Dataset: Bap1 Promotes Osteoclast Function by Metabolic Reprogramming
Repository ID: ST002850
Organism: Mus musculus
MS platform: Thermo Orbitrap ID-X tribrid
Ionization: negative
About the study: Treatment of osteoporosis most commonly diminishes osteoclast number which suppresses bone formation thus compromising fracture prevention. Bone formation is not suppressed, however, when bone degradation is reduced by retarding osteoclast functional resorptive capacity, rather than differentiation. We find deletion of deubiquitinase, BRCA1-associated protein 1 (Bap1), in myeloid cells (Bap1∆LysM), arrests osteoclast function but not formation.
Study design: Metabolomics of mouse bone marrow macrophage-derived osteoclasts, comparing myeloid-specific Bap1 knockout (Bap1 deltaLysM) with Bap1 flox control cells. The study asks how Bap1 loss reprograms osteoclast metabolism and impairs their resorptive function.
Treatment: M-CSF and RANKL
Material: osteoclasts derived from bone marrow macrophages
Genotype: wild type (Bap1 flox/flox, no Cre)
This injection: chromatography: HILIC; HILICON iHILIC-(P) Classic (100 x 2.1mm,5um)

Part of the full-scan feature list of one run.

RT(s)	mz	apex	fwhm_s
720	156.991	1.1e4	14
720	282.888	1.1e4	11
720	398.793	1.0e4	14
720	440.804	9.3e3	11
720	139.975	8.8e3	14
720	384.815	7.7e3	9
720	368.842	7.5e3	11
720	304.888	7.4e3	11
720	570.731	6.8e3	9
720	586.704	6.7e3	9
720	450.790	6.4e3	7
720	258.927	6.3e3	9
720	548.750	6.1e3	11
720	466.763	5.4e3	9
720	384.893	5.1e3	11
720	280.909	4.7e3	9
720	222.903	4.6e3	13
720	548.742	4.0e3	9
720	320.862	4.0e3	7
720	414.766	3.9e3	5
720	182.968	3.8e3	11
720	142.975	3.7e3	14
720	442.782	3.5e3	9
720	504.753	3.3e3	11
720	420.801	3.3e3	7
720	325.867	3.1e3	11
720	480.798	3.1e3	9
720	456.775	3.0e3	7
720	97.984	3.0e3	14
720	676.686	2.4e3	9
720	341.841	1.6e3	9
720	520.734	1.5e3	9
722	196.926	3.1e4	13
722	238.859	2.7e4	11
722	154.915	2.6e4	9
722	358.799	1.8e4	9
722	318.864	1.8e4	11
722	278.852	1.7e4	9
722	320.844	1.6e4	9
722	100.965	1.6e4	9
722	292.828	1.1e4	11
722	196.906	8.5e3	9
722	160.953	7.5e3	17
722	210.882	6.3e3	11
722	360.797	5.8e3	7
722	464.819	5.8e3	11
722	400.789	5.1e3	7
722	182.910	4.8e3	15
722	374.831	4.6e3	7
722	290.861	4.5e3	30
722	336.817	4.1e3	11
722	294.826	3.3e3	9
722	269.881	3.1e3	9
722	93.019	3.1e3	25
722	356.833	3.0e3	15
722	546.763	2.9e3	11
722	322.842	2.9e3	11
722	360.856	2.9e3	7
722	262.904	2.7e3	14
722	160.956	2.5e3	15
722	137.996	2.3e3	13
722	242.895	2.3e3	13
722	252.893	2.3e3	5
722	404.827	2.3e3	11
722	496.715	2.1e3	7
722	602.679	1.8e3	7
722	138.944	1.7e3	11
722	374.774	1.7e3	13
723	160.952	9.7e3	11
723	116.962	8.7e3	13
723	173.495	7.4e3	25
723	116.962	4.0e3	21
723	234.895	4.0e3	22
723	480.735	3.9e3	13
723	97.965	2.5e3	14
723	179.911	2.0e3	11
725	100.965	1.8e4	22
725	74.968	4.6e3	22
725	72.970	4.1e3	11
725	156.914	3.5e3	15
725	400.792	2.1e3	8
725	298.862	1.5e3	11
729	72.971	1.8e3	8
731	162.947	3.1e4	12
731	98.025	1.8e4	8
735	112.986	3.3e4	30
735	214.911	2.2e3	27
737	87.009	1.3e4	39
739	160.947	7.7e3	10
739	132.868	1.4e3	33
741	89.024	3.0e4	17
743	93.009	3.4e4	25
743	128.035	2.9e4	21
743	93.001	2.3e4	30
743	121.041	1.6e4	68
743	130.087	1.5e4	17
743	133.052	1.7e3	23
745	99.020	2.4e4	10
745	112.052	2.3e4	27
745	123.902	1.8e4	95
745	115.051	1.1e4	116
745	82.030	5.7e3	38
745	96.978	5.4e3	15
745	141.021	3.9e3	48
745	130.041	2.8e3	64
745	158.036	1.6e3	69
746	89.025	3.1e4	8
746	88.041	2.3e4	12
746	75.009	1.6e4	12
746	166.054	1.0e4	25
746	114.936	5.2e3	66
746	93.019	4.4e3	21
746	410.859	2.1e3	46
746	194.869	2.0e3	63
746	432.841	1.9e3	64
746	196.867	1.5e3	62
746	117.004	1.4e3	41
746	388.876	1.3e3	56
746	356.890	1.3e3	15
748	212.835	2.3e3	54
748	350.870	1.9e3	8
748	340.858	1.9e3	17
748	380.851	1.8e3	27
750	96.970	1.2e4	14
750	214.833	2.1e3	46
752	101.024	1.6e4	10
752	188.939	4.3e3	71
752	96.985	1.9e3	46
754	130.087	1.7e4	12
754	104.035	1.2e3	17
754	179.054	1.2e3	41
756	128.035	2.9e4	44
756	92.022	7.0e3	58
756	205.160	2.3e3	60
756	172.063	2.1e3	38
756	324.885	2.1e3	42
756	334.896	1.7e3	21
756	364.877	1.7e3	52
756	135.051	1.2e3	27
758	298.906	2.2e3	71
758	270.943	1.8e3	67
758	133.052	1.3e3	19
758	138.067	1.2e3	31
760	228.932	3.3e3	91
760	294.903	1.2e3	67
762	87.009	1.6e4	21
762	91.040	1.2e4	43
762	100.987	1.4e3	41
764	130.087	1.7e4	12
764	156.944	7.5e3	14
764	378.831	1.7e3	12
766	147.030	3.0e3	50
768	112.052	2.2e4	6
768	116.928	1.0e4	33
768	91.024	1.5e3	17
770	121.041	1.7e4	33
772	135.045	9.4e3	102
772	232.925	1.4e3	14
772	135.945	1.4e3	60
772	127.076	1.2e3	29
773	93.009	3.5e4	33
773	97.041	9.5e3	21
773	78.959	5.0e3	8
773	146.046	2.1e3	27
773	156.942	1.3e3	19
775	101.024	1.6e4	8
775	174.962	3.7e3	8
775	156.950	3.3e3	23
775	147.056	1.3e3	136
775	103.999	1.3e3	54
777	438.848	1.5e3	124
779	112.052	2.3e4	25
779	155.002	1.4e4	83
779	126.905	8.2e3	15
781	94.993	1.5e4	19
781	238.892	2.6e3	85
781	168.067	1.3e3	89
783	93.019	4.2e3	10
783	614.813	1.6e3	149
783	340.916	1.4e3	102
785	116.928	9.7e3	13
785	280.921	2.2e3	73
785	199.957	1.3e3	135
787	121.041	1.6e4	35
787	123.902	1.2e4	10
787	96.977	5.8e3	69
787	78.959	3.1e3	19
789	91.040	1.2e4	33
789	96.970	1.1e4	15
791	121.041	1.7e4	6
791	97.041	8.8e3	8
791	114.936	4.5e3	15
791	122.036	2.1e3	110
791	84.020	1.3e3	27
793	161.045	2.4e3	33
797	144.020	1.3e3	118
800	89.024	3.2e4	56
800	91.030	1.3e4	29
800	133.052	1.8e3	91
800	141.092	1.3e3	75
